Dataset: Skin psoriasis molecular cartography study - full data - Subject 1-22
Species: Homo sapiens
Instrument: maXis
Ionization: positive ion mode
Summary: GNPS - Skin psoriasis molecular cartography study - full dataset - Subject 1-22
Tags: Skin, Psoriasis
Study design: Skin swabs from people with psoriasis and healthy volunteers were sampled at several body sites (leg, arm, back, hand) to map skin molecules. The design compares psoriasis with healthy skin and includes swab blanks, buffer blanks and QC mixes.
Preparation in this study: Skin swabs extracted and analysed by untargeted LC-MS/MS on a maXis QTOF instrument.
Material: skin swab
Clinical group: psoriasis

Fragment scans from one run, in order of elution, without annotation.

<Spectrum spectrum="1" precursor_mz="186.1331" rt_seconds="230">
<mz>99.0449 127.0916 145.1043 161.1033 162.9701 163.1161 163.1677 164.1150 169.9744 170.1169 180.9788 181.0999 181.1269 182.1369 186.1326</mz>
<ab>5.4 10.1 19.1 6.2 4.8 100.0 2.6 16.2 4.6 5.6 2.7 3.7 42.7 6.9 64.5</ab>
</Spectrum>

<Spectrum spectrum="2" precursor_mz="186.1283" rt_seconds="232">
<mz>75.0248 99.0631 100.0659 117.9361 121.0653 145.1030 146.1009 153.9614 163.1149 164.1166 181.1268 186.1282</mz>
<ab>12.3 6.2 10.8 8.1 11.1 8.4 5.1 10.3 100.0 18.9 46.9 72.9</ab>
</Spectrum>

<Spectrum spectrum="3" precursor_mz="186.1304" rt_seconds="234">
<mz>99.0613 107.0513 118.9402 127.0976 135.0766 145.1086 147.0846 163.0137 163.1139 163.9513 164.1226 181.1241 182.1240 186.1314</mz>
<ab>4.8 1.3 4.0 3.0 1.5 12.0 3.9 5.1 100.0 8.0 3.4 22.0 3.0 56.7</ab>
</Spectrum>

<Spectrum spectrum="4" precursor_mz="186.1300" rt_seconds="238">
<mz>77.0033 79.0241 95.0878 99.0592 117.9802 125.0347 127.0935 145.1050 163.1154 164.1215 164.9821 169.9853 181.1254 181.9932 182.1295 184.1343 186.1306</mz>
<ab>4.7 4.3 3.0 5.0 3.9 4.8 11.1 12.2 77.2 12.5 1.0 3.9 31.5 1.4 7.3 3.9 100.0</ab>
</Spectrum>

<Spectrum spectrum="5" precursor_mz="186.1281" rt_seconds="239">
<mz>75.0239 127.0939 135.0900 143.9946 145.1054 147.1129 161.9035 162.9978 163.0487 163.1137 163.1681 163.9398 164.1157 177.0139 181.1227 182.1321 186.1302</mz>
<ab>5.8 6.3 9.5 6.4 8.3 9.0 2.4 6.4 8.0 100.0 5.3 4.3 11.9 6.3 42.3 15.0 73.8</ab>
</Spectrum>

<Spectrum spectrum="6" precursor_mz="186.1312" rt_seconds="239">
<mz>89.0425 93.0381 97.1025 109.0993 127.0936 143.9600 144.8681 145.1070 146.1089 163.1152 164.1169 181.1270 182.1291 186.1311</mz>
<ab>5.4 7.9 6.0 3.7 3.0 4.7 2.7 5.4 2.7 100.0 10.3 39.7 5.4 56.7</ab>
</Spectrum>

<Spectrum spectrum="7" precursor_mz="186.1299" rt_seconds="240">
<mz>94.0383 127.0952 135.0825 145.1045 163.1147 164.1161 181.1247 182.1284 186.1317</mz>
<ab>5.8 9.3 2.9 17.0 100.0 15.9 25.8 3.1 81.0</ab>
</Spectrum>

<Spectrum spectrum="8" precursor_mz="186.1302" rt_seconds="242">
<mz>81.0018 127.0934 139.0770 145.1040 162.0988 163.1149 163.2032 181.1272 182.1248 186.1332</mz>
<ab>10.3 7.2 9.9 11.4 3.5 86.2 11.7 34.7 14.3 100.0</ab>
</Spectrum>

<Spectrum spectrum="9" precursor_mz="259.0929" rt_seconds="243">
<mz>85.1043 101.0565 132.9275 167.9391 199.9434 214.0233 219.0731 230.9935 235.9956 256.9739 259.0943</mz>
<ab>16.4 20.7 14.6 8.5 16.1 19.8 14.9 12.2 10.9 7.6 100.0</ab>
</Spectrum>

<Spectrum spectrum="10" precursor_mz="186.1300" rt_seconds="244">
<mz>90.0403 93.0044 93.0353 93.0767 127.0935 139.1059 145.1068 151.1532 163.1153 164.1181 164.1950 181.0708 181.0919 181.1250 182.1257 183.1249 186.1313</mz>
<ab>2.1 3.5 3.3 4.3 8.2 1.7 11.9 5.6 100.0 9.3 1.1 2.9 2.8 38.2 5.3 6.6 93.8</ab>
</Spectrum>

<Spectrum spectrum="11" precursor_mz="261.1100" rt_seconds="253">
<mz>106.0509 127.1111 167.9933 199.1084 201.0154 201.0884 203.0246 222.0482 243.1206 261.1092</mz>
<ab>11.0 6.8 5.3 5.9 8.3 10.1 8.7 6.2 7.4 100.0</ab>
</Spectrum>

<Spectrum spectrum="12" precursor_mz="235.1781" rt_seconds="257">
<mz>86.0980 87.1025 149.1795 200.0782 210.9612 212.9515 217.1327 235.1806</mz>
<ab>15.9 2.4 1.1 1.8 2.2 1.4 1.2 100.0</ab>
</Spectrum>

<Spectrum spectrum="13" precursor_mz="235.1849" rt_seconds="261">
<mz>86.0972 176.0506 219.0986</mz>
<ab>100.0 10.6 4.0</ab>
</Spectrum>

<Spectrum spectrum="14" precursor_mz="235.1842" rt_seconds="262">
<mz>86.0960 177.0815 192.9432 235.1809</mz>
<ab>14.4 0.8 2.1 100.0</ab>
</Spectrum>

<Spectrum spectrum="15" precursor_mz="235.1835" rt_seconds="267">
<mz>86.0975 87.0988 137.1487 187.9570 190.9836 192.0976 214.9927 225.0715 228.0597 235.1805</mz>
<ab>15.9 3.5 1.3 0.7 1.4 0.9 1.1 1.4 1.1 100.0</ab>
</Spectrum>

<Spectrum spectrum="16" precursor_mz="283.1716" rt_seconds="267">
<mz>107.0496 108.0520 121.0659 147.0725 149.0101 165.0861 227.1293 242.1007 249.2221 265.1431 281.1316</mz>
<ab>100.0 36.6 29.4 21.0 25.6 18.1 26.9 19.3 16.0 39.5 20.2</ab>
</Spectrum>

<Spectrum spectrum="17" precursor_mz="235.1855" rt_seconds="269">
<mz>86.0974 87.1008 125.0330 185.0694 193.9479 206.0324</mz>
<ab>100.0 10.4 7.0 11.3 7.6 7.3</ab>
</Spectrum>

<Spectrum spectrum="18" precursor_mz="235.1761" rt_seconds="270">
<mz>86.0970 87.0995 125.0365 177.0904</mz>
<ab>100.0 10.2 8.9 13.7</ab>
</Spectrum>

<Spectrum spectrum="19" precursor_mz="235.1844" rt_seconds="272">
<mz>86.0951 210.9548</mz>
<ab>100.0 14.0</ab>
</Spectrum>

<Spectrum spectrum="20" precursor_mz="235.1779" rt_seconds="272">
<mz>86.0962 87.1003 100.0964 175.0441 194.0526 206.9837 208.1245 217.9063 235.1810</mz>
<ab>11.9 1.4 0.6 1.0 0.8 1.3 0.8 0.6 100.0</ab>
</Spectrum>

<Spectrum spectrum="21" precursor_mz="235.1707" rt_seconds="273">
<mz>86.0957 192.9502 217.1134 217.1498 231.9314</mz>
<ab>100.0 8.1 4.9 6.9 5.8</ab>
</Spectrum>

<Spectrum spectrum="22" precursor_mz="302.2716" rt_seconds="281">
<mz>107.0868 170.1975 180.1440 234.2212 236.2358 237.2348 264.2334 266.2502 267.2488 268.2321 284.2603 284.3244 285.2549 293.9361 302.2678</mz>
<ab>10.0 6.5 7.9 9.2 14.2 9.2 8.4 100.0 21.4 6.0 7.8 8.2 4.3 5.4 34.5</ab>
</Spectrum>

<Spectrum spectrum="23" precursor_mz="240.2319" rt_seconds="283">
<mz>173.1081 240.2317</mz>
<ab>12.6 100.0</ab>
</Spectrum>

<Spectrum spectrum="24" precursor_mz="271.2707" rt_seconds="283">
<mz>109.1004 183.1748 206.0302 239.9158 240.2331 241.2328 242.2369 249.0365 254.2468 255.1554 271.2732</mz>
<ab>6.9 12.7 5.2 2.1 75.1 4.3 4.4 6.1 15.6 5.1 100.0</ab>
</Spectrum>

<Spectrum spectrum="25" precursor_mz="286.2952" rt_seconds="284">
<mz>240.0597 240.2334 241.1960 241.2388 268.2737 286.2934</mz>
<ab>2.4 100.0 4.1 15.5 2.6 28.3</ab>
</Spectrum>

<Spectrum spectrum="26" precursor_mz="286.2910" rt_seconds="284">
<mz>123.0428 181.0142 183.1711 188.1291 240.2323 241.2389 284.3293</mz>
<ab>4.8 3.4 2.1 3.9 100.0 28.4 1.3</ab>
</Spectrum>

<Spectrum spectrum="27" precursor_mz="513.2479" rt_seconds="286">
<mz>89.0611 91.0643 107.9667 133.0853 134.0851 157.0820 177.1110 191.0963 195.1170 200.0806 225.0589 283.2757 289.9932 297.1070 305.1492 310.1661 321.1641 381.1955 411.2016 473.1739 511.2420 513.2468</mz>
<ab>4.5 8.7 4.3 26.7 5.7 6.9 7.9 7.2 10.8 7.1 7.3 6.2 5.0 5.2 4.2 5.1 7.9 6.0 7.6 4.1 6.5 100.0</ab>
</Spectrum>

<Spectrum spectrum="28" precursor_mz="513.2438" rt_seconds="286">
<mz>117.0936 121.1012 133.0882 177.1112 183.1106 191.1132 207.0464 209.1556 251.1180 305.1527 331.2260 336.1775 371.2206 395.0242 397.1975 413.2566 446.1521 477.0541 498.2365 510.3027 511.2765 513.2493</mz>
<ab>2.5 3.5 19.2 7.1 3.1 3.3 3.3 2.8 1.8 2.4 3.4 1.7 1.7 2.5 2.6 2.0 1.9 3.6 1.9 2.2 3.4 100.0</ab>
</Spectrum>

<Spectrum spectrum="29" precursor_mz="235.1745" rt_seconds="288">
<mz>86.0944 87.0996 95.0849 177.0854 210.9439</mz>
<ab>100.0 29.9 24.4 21.8 16.7</ab>
</Spectrum>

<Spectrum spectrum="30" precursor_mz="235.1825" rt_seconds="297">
<mz>86.0961 177.0529 217.1137 235.1799</mz>
<ab>24.3 1.3 1.7 100.0</ab>
</Spectrum>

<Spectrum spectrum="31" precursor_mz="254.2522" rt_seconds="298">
<mz>137.0662 195.0978 195.1789 237.2528 254.2523</mz>
<ab>3.6 14.4 12.3 7.5 100.0</ab>
</Spectrum>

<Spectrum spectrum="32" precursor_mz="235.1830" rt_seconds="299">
<mz>86.0982 119.0477 159.1238 194.0351 212.0838 212.9866 235.1801</mz>
<ab>12.0 1.8 0.8 2.1 0.9 1.2 100.0</ab>
</Spectrum>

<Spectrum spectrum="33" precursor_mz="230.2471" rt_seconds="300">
<mz>228.2644 230.2483</mz>
<ab>5.0 100.0</ab>
</Spectrum>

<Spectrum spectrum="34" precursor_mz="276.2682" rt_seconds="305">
<mz>91.0507 129.1243 184.2059 185.2110 192.0956 233.1316 240.2668 274.2700 276.2708</mz>
<ab>4.4 3.8 11.7 2.9 2.4 3.7 2.8 3.4 100.0</ab>
</Spectrum>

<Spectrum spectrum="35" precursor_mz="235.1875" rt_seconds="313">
<mz>86.0969 87.0999 143.0420 200.0400 212.9608</mz>
<ab>100.0 17.0 18.3 8.1 14.1</ab>
</Spectrum>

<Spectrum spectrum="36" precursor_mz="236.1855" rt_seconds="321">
<mz>86.0965 117.0524 179.0746 195.0920 200.0337 213.0459 236.1850</mz>
<ab>53.6 9.4 10.8 6.4 7.7 4.6 100.0</ab>
</Spectrum>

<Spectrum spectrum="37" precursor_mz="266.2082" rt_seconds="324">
<mz>149.1305 266.2072</mz>
<ab>9.6 100.0</ab>
</Spectrum>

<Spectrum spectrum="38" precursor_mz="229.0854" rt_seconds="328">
<mz>105.0358 151.0351 186.9459 204.9764 205.9870 229.0878</mz>
<ab>22.0 17.3 11.7 4.0 12.7 100.0</ab>
</Spectrum>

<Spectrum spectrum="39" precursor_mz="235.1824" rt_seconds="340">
<mz>86.0968 159.1143 207.1572 212.9409 235.1805</mz>
<ab>10.6 1.2 0.9 2.1 100.0</ab>
</Spectrum>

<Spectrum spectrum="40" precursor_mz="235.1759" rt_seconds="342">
<mz>86.0969 161.0620 163.0907 225.0451 233.0790</mz>
<ab>100.0 11.2 6.2 4.8 7.4</ab>
</Spectrum>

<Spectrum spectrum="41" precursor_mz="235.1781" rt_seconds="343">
<mz>86.0949 174.9790 220.0586 235.1799</mz>
<ab>14.3 2.4 1.9 100.0</ab>
</Spectrum>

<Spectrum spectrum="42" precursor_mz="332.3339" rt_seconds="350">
<mz>80.9497 137.1140 231.1352 285.1257 299.1481 310.9152 317.0847 332.3322</mz>
<ab>19.7 24.5 22.8 12.6 17.3 32.6 6.8 100.0</ab>
</Spectrum>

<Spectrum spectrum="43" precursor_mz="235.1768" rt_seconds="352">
<mz>86.0955 149.1019 194.9819 217.1190</mz>
<ab>100.0 11.5 7.5 10.2</ab>
</Spectrum>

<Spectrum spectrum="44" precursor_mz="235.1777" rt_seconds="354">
<mz>86.0944 87.1017 124.0357 135.1212 179.1096 235.1804</mz>
<ab>24.1 2.6 1.8 3.0 2.9 100.0</ab>
</Spectrum>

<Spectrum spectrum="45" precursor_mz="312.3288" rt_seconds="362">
<mz>135.0426 151.0782 161.0970 205.1316 237.1143 293.1066 295.2299 302.9555 307.0842 312.3256</mz>
<ab>7.2 9.0 6.7 3.2 10.6 12.2 4.6 5.5 5.9 100.0</ab>
</Spectrum>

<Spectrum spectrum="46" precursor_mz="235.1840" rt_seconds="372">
<mz>86.0979 235.1802</mz>
<ab>13.8 100.0</ab>
</Spectrum>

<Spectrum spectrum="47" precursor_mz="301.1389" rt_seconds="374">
<mz>111.1214 218.0053 239.2307 266.0755 279.0535 285.0445 298.7468 299.1664</mz>
<ab>71.6 82.4 70.3 56.8 81.1 60.8 37.9 100.0</ab>
</Spectrum>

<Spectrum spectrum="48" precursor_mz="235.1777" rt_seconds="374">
<mz>86.0969 146.9942 155.0698 235.1800</mz>
<ab>13.0 1.2 2.2 100.0</ab>
</Spectrum>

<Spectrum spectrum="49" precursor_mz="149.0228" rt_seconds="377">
<mz>104.0081 149.0221</mz>
<ab>12.6 100.0</ab>
</Spectrum>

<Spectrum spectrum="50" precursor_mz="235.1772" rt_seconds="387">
<mz>86.0968 235.1809</mz>
<ab>16.8 100.0</ab>
</Spectrum>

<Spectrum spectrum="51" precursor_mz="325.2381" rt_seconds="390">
<mz>77.0047 277.2174 283.1607 318.0615 325.2354</mz>
<ab>13.1 9.6 8.8 9.0 100.0</ab>
</Spectrum>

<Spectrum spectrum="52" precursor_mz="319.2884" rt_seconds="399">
<mz>89.0594 99.1131 133.0869 151.0969 152.1002 152.9652 153.0833 153.1003 169.1871 257.2484 319.2842</mz>
<ab>40.3 13.8 28.9 100.0 14.3 4.2 4.0 8.5 17.0 15.4 22.5</ab>
</Spectrum>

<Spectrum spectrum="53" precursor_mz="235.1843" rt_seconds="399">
<mz>86.0976 125.0314 157.1015 177.0129 235.1820</mz>
<ab>11.7 1.8 1.8 2.8 100.0</ab>
</Spectrum>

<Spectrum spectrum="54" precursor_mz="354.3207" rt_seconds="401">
<mz>99.0617 113.0273 121.0675 131.0828 257.1171 269.1951 279.2398 292.9440 293.2327 295.2806 313.1446 313.2911 329.2785 331.3009 332.2953 334.7846 335.2909 349.2261 349.3161 354.3195</mz>
<ab>3.0 8.2 10.5 15.2 12.0 8.8 13.5 10.3 9.4 9.9 7.7 36.1 5.6 100.0 19.5 2.4 9.2 8.2 22.3 81.5</ab>
</Spectrum>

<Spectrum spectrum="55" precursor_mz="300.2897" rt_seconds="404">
<mz>109.0966 235.2370 239.2228 245.2240 255.2121 257.2451 283.2639 284.2756 285.2704 298.1860 298.3499 300.2867</mz>
<ab>2.8 3.5 3.2 2.4 2.4 3.1 13.4 1.1 2.4 1.9 13.8 100.0</ab>
</Spectrum>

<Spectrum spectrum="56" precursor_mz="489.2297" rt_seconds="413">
<mz>97.1025 103.0786 105.0693 106.0728 111.0433 117.0912 119.0494 131.0668 133.0646 133.0853 146.0514 149.0800 169.1226 173.1029 177.1177 249.1100 321.0899 327.2524 401.2314 415.3521 455.3192 487.3643</mz>
<ab>5.8 7.2 45.9 5.3 5.5 8.8 4.6 7.1 4.5 8.5 4.6 5.0 6.2 5.8 9.3 11.1 6.9 3.9 3.8 5.0 5.2 100.0</ab>
</Spectrum>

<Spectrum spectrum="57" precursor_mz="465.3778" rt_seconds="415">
<mz>89.0615 97.1068 109.0663 114.1357 118.0813 133.0882 134.0892 151.1010 177.1110 183.2129 195.1309 271.2724 272.2657 283.1731 284.1836 334.2949 348.1807 351.1771 367.2499 421.3524 465.3730</mz>
<ab>29.9 9.0 8.6 10.9 11.5 70.4 24.5 8.6 16.0 21.0 5.6 18.8 11.3 35.3 23.3 4.7 5.7 9.7 6.1 9.1 100.0</ab>
</Spectrum>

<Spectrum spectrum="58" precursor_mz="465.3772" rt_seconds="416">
<mz>89.0581 99.1197 113.1347 117.0955 125.1321 133.0849 141.1604 177.1117 178.1152 183.2116 227.2454 228.2526 239.1479 265.1572 271.2572 272.2643 273.2655 283.1756 285.1878 315.2834 333.2956 421.3557</mz>
<ab>29.2 12.5 18.2 13.8 13.3 90.3 12.8 100.0 21.7 8.4 12.3 16.9 24.0 12.3 22.8 23.3 13.3 59.1 11.0 9.2 12.5 20.5</ab>
</Spectrum>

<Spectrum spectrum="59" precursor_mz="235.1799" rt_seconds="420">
<mz>86.0956 235.1816</mz>
<ab>13.1 100.0</ab>
</Spectrum>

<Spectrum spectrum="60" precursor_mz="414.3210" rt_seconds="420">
<mz>102.0547 111.1150 130.0525 148.0608 149.0602 175.1103 187.0286 206.1384 243.1140 245.2235 249.2534 263.2313 267.2701 329.2121 353.2697 354.3166 397.3148 398.3312</mz>
<ab>13.0 16.9 74.8 100.0 21.3 15.6 13.6 14.9 13.3 28.2 12.3 22.9 64.4 12.3 12.3 7.6 12.0 12.6</ab>
</Spectrum>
